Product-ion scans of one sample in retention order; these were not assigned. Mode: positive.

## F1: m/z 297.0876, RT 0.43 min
top [over 60%] | 122.0395
mid [5 to 25%] | 81.0066 123.0456 163.0728 188.0961 205.1220 297.0881
low [up to 5%] | 154.0171

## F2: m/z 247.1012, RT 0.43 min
top [over 60%] | 174.0782 202.0753 247.1010
high [25 to 60%] | 123.0473 133.0461 160.0610 161.0450 219.1038
mid [5 to 25%] | 81.0056 106.0307 116.0164 122.0396 134.0402 147.0509 147.0657 148.0578 159.0548 162.0753 172.0623 173.0697 175.0770 176.0816 178.0736 184.0625 187.0501 189.0909 203.0774 204.0828

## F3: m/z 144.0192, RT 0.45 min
top [over 60%] | 112.9963
high [25 to 60%] | 111.9882 144.0190
mid [5 to 25%] | 113.9980 114.9928 126.0062
low [up to 5%] | 70.9548

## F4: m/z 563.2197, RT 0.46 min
top [over 60%] | 123.0472 124.0554
high [25 to 60%] | 110.0377 263.0781 264.0861 563.2203
mid [5 to 25%] | 111.0385 122.0406 125.0587 137.0530 144.0212 221.1180 249.1166 253.0946 254.0980 265.0925 281.0918 282.0969 283.1063 545.2102
low [up to 5%] | 167.0658 204.0871

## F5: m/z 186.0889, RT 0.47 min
top [over 60%] | 186.0890
mid [5 to 25%] | 82.0269 83.0127 100.0419 168.0754
low [up to 5%] | 66.9996 108.0494 110.0617 138.0620 144.0523 145.0519 146.0584 158.9279

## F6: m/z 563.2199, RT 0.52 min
top [over 60%] | 123.0472 124.0554
high [25 to 60%] | 110.0380 253.0947 264.0872 563.2213
mid [5 to 25%] | 122.0398 125.0588 137.0524 167.0677 221.1202 249.1156 254.1007 263.0793 265.0934 281.0913 282.0975 283.1055 545.2091
low [up to 5%] | 204.0912 223.0810 442.1508

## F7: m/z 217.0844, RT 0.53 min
top [over 60%] | 168.0769
high [25 to 60%] | 150.0651 198.0909
mid [5 to 25%] | 94.0276 112.0410 122.0657 138.0610 140.0781 150.9421 151.0644 169.0798 199.0940
low [up to 5%] | 106.0319 123.0463 126.0584 217.0831

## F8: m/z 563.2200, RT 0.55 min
top [over 60%] | 123.0476 124.0555
high [25 to 60%] | 110.0384 253.0939 563.2225
mid [5 to 25%] | 122.0391 125.0588 221.1190 249.1175 254.1001 263.0795 264.0866 265.0945 281.0916 282.0997 283.1052 545.2112
low [up to 5%] | 139.0679 149.0555 233.0655 234.0705 284.1092 442.1515

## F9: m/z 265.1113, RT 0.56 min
top [over 60%] | 122.0393 123.0471 139.0697 167.0664 263.0799
high [25 to 60%] | 81.0068 232.0598
mid [5 to 25%] | 82.0112 110.0413 114.9879 124.0524 144.0237 147.0508 149.0567 150.0415 163.0692 168.0751 173.0578 174.0754 191.0259 199.0769 200.0819 209.1174 220.0661 222.0487 231.0499 233.0624 237.1150

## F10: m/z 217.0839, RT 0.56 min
top [over 60%] | 168.0765
high [25 to 60%] | 150.0636 198.0905
mid [5 to 25%] | 96.0452 122.0634 123.0481 124.0472 130.0373 138.0630 140.0783 151.0653 169.0771 199.0938 217.0832
low [up to 5%] | 94.0287 142.0948 150.9431 170.0911 172.0779

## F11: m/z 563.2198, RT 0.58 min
top [over 60%] | 123.0475 124.0550
high [25 to 60%] | 110.0376 221.1193 253.0951 263.0807 264.0884 563.2212
mid [5 to 25%] | 122.0395 125.0582 137.0516 144.0186 167.0679 233.0648 249.1174 254.1008 265.0938 281.0912 282.0955 283.1074 545.2106
low [up to 5%] | 111.0421 114.9899 222.1190 223.0851

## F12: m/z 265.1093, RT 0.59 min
top [over 60%] | 122.0391 123.0475 263.0797
high [25 to 60%] | 81.0070 167.0670 199.0756 232.0583
mid [5 to 25%] | 110.0379 114.9866 124.0516 139.0686 140.0727 144.0169 146.0402 147.0509 148.0580 149.0548 163.0683 173.0557 191.0282 191.1054 192.0315 200.0832 203.1053 222.0490 231.0517 233.0615 245.0674

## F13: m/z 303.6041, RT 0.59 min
top [over 60%] | 110.0378 123.0471
high [25 to 60%] | 124.0558
mid [5 to 25%] | 103.0610 137.0520 186.0793 202.0950 221.1175 223.0852 235.0804 253.0942 264.1276 296.1029
low [up to 5%] | 107.0273 123.0886 126.0051 144.0195 245.0641 247.0860

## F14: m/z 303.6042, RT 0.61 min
top [over 60%] | 110.0381 123.0480
high [25 to 60%] | 124.0547
mid [5 to 25%] | 82.0152 102.0561 122.0393 126.0086 186.0795 204.0916 222.1241 235.0870 253.0945 264.1263
low [up to 5%] | 203.1052 221.1198 281.0923 296.1036

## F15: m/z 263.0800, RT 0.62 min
top [over 60%] | 263.0803
high [25 to 60%] | 123.0474 232.0576
mid [5 to 25%] | 81.0062 114.9871 122.0389 124.0512 147.0516 149.0566 167.0658 173.0644 191.0306 199.0761 200.0858 222.0506 231.0542 233.0633 245.0738 261.1161
low [up to 5%] | 110.0384 139.0703 148.0582 163.0697 191.1065 212.0846 216.0392 234.0597 246.0761

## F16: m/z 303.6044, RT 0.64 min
top [over 60%] | 110.0384 123.0482
high [25 to 60%] | 124.0540
mid [5 to 25%] | 81.0074 111.0375 122.0400 137.0519 186.0806 202.0877 203.1077 204.0917 221.1203 235.0829 253.0934 281.0913
low [up to 5%] | 246.0791 247.1038

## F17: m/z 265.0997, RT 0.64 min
top [over 60%] | 122.0395 123.0477 263.0785
high [25 to 60%] | 81.0063 232.0603
mid [5 to 25%] | 82.0130 110.0379 114.9895 124.0539 126.0062 139.0694 147.0507 148.0568 150.0734 160.0556 161.0576 163.0738 174.0780 189.0919 191.0272 191.1071 199.0753 203.1129 222.0509 233.0668 237.1055 245.0663 265.1001

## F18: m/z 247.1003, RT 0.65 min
top [over 60%] | 123.0473
high [25 to 60%] | 174.0773
mid [5 to 25%] | 106.0293 112.0421 114.0595 122.0400 124.0516 132.0482 133.0461 136.0839 148.0481 150.0977 156.0528 160.0631 161.0455 162.0538 175.0759 202.0731 204.0920 219.1018 247.1008
low [up to 5%] | 107.0300 145.0470 215.0665 218.0960 221.1190

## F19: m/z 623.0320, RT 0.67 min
top [over 60%] | 540.0041 623.0316
high [25 to 60%] | 477.9843 558.0143
mid [5 to 25%] | 289.9295 331.9422 351.9502 393.9631 395.9589 413.9693 415.9662 455.9803 457.9779 475.9878 541.0073
low [up to 5%] | 269.9212 353.9439 391.9651 559.0202

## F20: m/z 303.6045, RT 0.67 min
top [over 60%] | 123.0482
high [25 to 60%] | 110.0387 124.0548
mid [5 to 25%] | 102.0566 123.0858 137.0525 144.0186 186.0803 223.0808 235.0823 253.0948 264.1325
low [up to 5%] | 122.0402 221.1214 245.0715 247.1032 296.1010

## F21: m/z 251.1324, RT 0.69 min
top [over 60%] | 123.0478 249.1794
mid [5 to 25%] | 81.0063 110.0371 114.0582 122.0395 124.0501 136.0827 162.0757 210.0483
low [up to 5%] | 82.0130

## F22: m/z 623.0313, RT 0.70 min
top [over 60%] | 540.0037 623.0323
high [25 to 60%] | 393.9616 475.9891 477.9833 558.0140
mid [5 to 25%] | 269.9211 289.9260 291.9236 331.9417 351.9485 413.9698 415.9662 455.9815 457.9807 541.0079
low [up to 5%] | 287.9327 329.9435 371.9592 395.9547 478.9839

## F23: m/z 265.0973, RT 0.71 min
top [over 60%] | 123.0475
high [25 to 60%] | 122.0396
mid [5 to 25%] | 81.0066 93.0330 110.0385 124.0499 126.0078 130.0207 136.0472 139.0690 144.0202 145.0274 154.0596 164.0949 167.0684 172.0611 174.0767 188.0827 190.0992 191.1037 203.1065 205.0871 220.0850 231.1036 232.0580 237.1039 263.0800 263.1214

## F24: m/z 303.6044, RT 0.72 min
top [over 60%] | 123.0476
high [25 to 60%] | 110.0378 124.0549
mid [5 to 25%] | 82.0148 102.0600 122.0403 123.0885 202.0938 204.0929 253.0950 264.1252 281.0959 286.1257
low [up to 5%] | 111.0403 144.0184 145.0233 180.0800 210.9561 223.0826 231.1243 235.0798 302.0662

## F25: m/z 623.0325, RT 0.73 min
top [over 60%] | 540.0028 623.0316
high [25 to 60%] | 477.9839 558.0157
mid [5 to 25%] | 287.9318 289.9288 329.9438 331.9409 351.9510 373.9554 393.9616 413.9703 415.9668 455.9812 457.9780 475.9889 478.9911 541.0074 559.0179
low [up to 5%] | 125.9599 290.9125 333.9358 353.9442 395.9609

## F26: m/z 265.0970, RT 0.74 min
top [over 60%] | 123.0477
high [25 to 60%] | 122.0402
mid [5 to 25%] | 81.0067 82.0136 115.0115 116.0182 124.0482 128.0389 133.0513 137.0591 144.0217 161.1094 165.0501 174.0741 184.0642 185.0321 185.0728 186.0784 189.0273 191.1073 232.0609 237.0977 247.1273 263.0847 263.1207 265.0990
low [up to 5%] | 120.9975 147.0466

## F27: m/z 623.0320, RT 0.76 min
top [over 60%] | 540.0036 623.0311
high [25 to 60%] | 475.9879 477.9837 558.0143
mid [5 to 25%] | 287.9318 289.9276 329.9455 331.9425 351.9483 353.9447 373.9542 393.9623 395.9557 413.9677 415.9644 455.9836 457.9769 478.9891 541.0046 559.0146
low [up to 5%] | 269.9210 352.9298

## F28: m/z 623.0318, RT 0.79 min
top [over 60%] | 540.0019 623.0319
high [25 to 60%] | 477.9849 558.0137
mid [5 to 25%] | 289.9287 331.9421 351.9492 353.9421 393.9620 413.9688 415.9644 455.9806 457.9789 475.9888 478.9795 541.0052
low [up to 5%] | 269.9207 287.9314 291.9228

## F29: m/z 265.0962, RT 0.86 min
top [over 60%] | 123.0472
high [25 to 60%] | 122.0397
mid [5 to 25%] | 81.0062 82.0133 128.0234 133.0418 158.0532 174.0788 185.0712 220.0745 239.1265
low [up to 5%] | 124.0499 131.0585 187.0879 189.0929 191.1065 218.0487 246.1317

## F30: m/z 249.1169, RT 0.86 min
top [over 60%] | 123.0477
high [25 to 60%] | 210.0502
mid [5 to 25%] | 82.0148 96.0307 110.0288 122.0391 124.0515 133.0464 135.0519 145.0371 160.0626 162.0659 174.0779 176.0788 178.0564 179.0306 190.0757 204.9239 215.0705 220.0560 231.0922 247.1018 249.1175

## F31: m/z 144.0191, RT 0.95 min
top [over 60%] | 112.9965
high [25 to 60%] | 111.9889 144.0198
mid [5 to 25%] | 80.0104 84.9727 114.9954 126.0051
low [up to 5%] | 113.9985

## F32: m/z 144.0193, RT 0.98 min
top [over 60%] | 112.9962
mid [5 to 25%] | 85.9797 111.9870 113.9965 114.9915 126.0063 144.0177
low [up to 5%] | 70.9546 98.9915

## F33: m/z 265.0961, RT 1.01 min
top [over 60%] | 123.0478
high [25 to 60%] | 122.0396
mid [5 to 25%] | 124.0533 174.0734 220.0697 265.0931
low [up to 5%] | 82.0135 116.0184 120.0227 154.0143 201.0939

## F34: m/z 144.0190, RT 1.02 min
top [over 60%] | 112.9964
high [25 to 60%] | 111.9884
mid [5 to 25%] | 80.0111 98.9900 126.0051 127.0089 144.0183

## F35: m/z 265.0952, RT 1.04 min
top [over 60%] | 123.0474
high [25 to 60%] | 122.0393
mid [5 to 25%] | 81.0074 82.0150 163.0720 165.0513 174.0749 179.0400 188.0752 191.1106 220.0684 221.0717 237.0977 265.0958
low [up to 5%] | 110.0340 126.0068 144.0226 176.0806 177.0912 187.0797 247.0836

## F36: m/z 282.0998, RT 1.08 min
top [over 60%] | 123.0476
high [25 to 60%] | 110.0376 124.0556
mid [5 to 25%] | 122.0401 137.0540 139.0690 144.0195 204.0911 221.1198 253.0940
low [up to 5%] | 111.0414 125.0562 249.1169

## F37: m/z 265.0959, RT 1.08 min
top [over 60%] | 123.0479
high [25 to 60%] | 122.0391
mid [5 to 25%] | 81.0059 124.0515 136.0512 137.0664 148.0560 162.0643 165.0525 173.0702 174.0773 220.0709 237.0983 265.0919
low [up to 5%] | 82.0169 87.9934 147.0520 161.0694 163.0708 167.0677 189.0954 191.1120 245.1145

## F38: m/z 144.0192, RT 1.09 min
top [over 60%] | 112.9967
high [25 to 60%] | 111.9876
mid [5 to 25%] | 98.9917 113.9978 126.0064 144.0197
low [up to 5%] | 85.9827

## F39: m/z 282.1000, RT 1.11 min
top [over 60%] | 123.0478
high [25 to 60%] | 110.0378 124.0554
mid [5 to 25%] | 122.0388 125.0575 137.0529 204.0920 221.1194 253.0941
low [up to 5%] | 139.0662 144.0194 254.1021

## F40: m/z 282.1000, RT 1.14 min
top [over 60%] | 123.0476
high [25 to 60%] | 110.0379 124.0553
mid [5 to 25%] | 122.0404 137.0529 139.0686 144.0194 163.0566 204.0914 221.1188 253.0943
low [up to 5%] | 82.0163 223.0839

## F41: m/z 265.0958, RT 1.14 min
top [over 60%] | 123.0480
high [25 to 60%] | 122.0396
mid [5 to 25%] | 81.0058 165.0492 174.0816 179.0404 220.0724 265.0929
low [up to 5%] | 124.0490 191.1029

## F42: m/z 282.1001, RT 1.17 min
top [over 60%] | 123.0479 124.0550
high [25 to 60%] | 110.0382
mid [5 to 25%] | 122.0400 125.0587 137.0534 144.0189 204.0914 221.1194 223.0811 253.0966

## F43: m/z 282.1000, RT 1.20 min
top [over 60%] | 123.0472
high [25 to 60%] | 110.0376 124.0553
mid [5 to 25%] | 137.0525 139.0685 221.1199 253.0944
low [up to 5%] | 144.0178 204.0905 223.0766

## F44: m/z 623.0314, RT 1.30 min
top [over 60%] | 540.0034 623.0326
high [25 to 60%] | 477.9839 558.0145
mid [5 to 25%] | 289.9294 331.9428 333.9390 351.9497 393.9630 413.9687 415.9663 455.9806 457.9764 475.9885 478.9783 541.0055
low [up to 5%] | 269.9213 287.9345 290.9115 311.9355 329.9497 373.9547 395.9572 416.9547 559.0175

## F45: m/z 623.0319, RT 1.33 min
top [over 60%] | 540.0027 623.0314
high [25 to 60%] | 477.9850 558.0150
mid [5 to 25%] | 291.9247 331.9419 351.9480 393.9612 413.9695 415.9654 455.9810 475.9876 478.9860 541.0062 559.0142
low [up to 5%] | 269.9213 287.9319 289.9298 329.9441 333.9379 373.9548 395.9585 457.9760

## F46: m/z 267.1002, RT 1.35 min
top [over 60%] | 123.0477
mid [5 to 25%] | 81.0074 82.0153 122.0413 124.0506 133.0458 174.0779 220.0728 237.0994 265.0945
low [up to 5%] | 152.0800 191.1052

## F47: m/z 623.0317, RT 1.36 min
top [over 60%] | 540.0032 623.0318
high [25 to 60%] | 477.9846 558.0139
mid [5 to 25%] | 287.9349 289.9275 331.9406 351.9493 393.9609 413.9681 415.9644 455.9812 457.9765 475.9884 541.0063
low [up to 5%] | 290.9117 353.9469

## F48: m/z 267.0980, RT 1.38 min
top [over 60%] | 123.0469
high [25 to 60%] | 122.0390
mid [5 to 25%] | 81.0071 115.0109 124.0504 174.0788 191.1043 220.0702 265.0939
low [up to 5%] | 152.0800 163.0718 186.0798 237.1017

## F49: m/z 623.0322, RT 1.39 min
top [over 60%] | 540.0035 623.0324
high [25 to 60%] | 477.9856 558.0156
mid [5 to 25%] | 289.9287 331.9425 351.9499 353.9469 393.9633 395.9575 413.9688 415.9658 455.9825 457.9756 475.9899 541.0067
low [up to 5%] | 269.9207 274.9178 290.9120 329.9478 333.9383 373.9534 478.9844 559.0237

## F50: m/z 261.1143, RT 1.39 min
top [over 60%] | 261.1141
mid [5 to 25%] | 123.0495
low [up to 5%] | 91.0182 105.0340

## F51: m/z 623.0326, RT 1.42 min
top [over 60%] | 540.0035 623.0323
high [25 to 60%] | 477.9850 558.0151
mid [5 to 25%] | 289.9295 331.9425 351.9510 353.9438 393.9623 413.9696 415.9646 455.9818 457.9779 475.9892 541.0051
low [up to 5%] | 269.9200 287.9332 291.9245 311.9356 333.9388 349.9520 373.9535 478.9829 559.0165

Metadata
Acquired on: impact HD
Run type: medium control
Material: culture supernatant (exometabolome)
Extract: methanol; C18 solid phase extraction
Project: Pseudo-nitzschia multistriata
Keywords: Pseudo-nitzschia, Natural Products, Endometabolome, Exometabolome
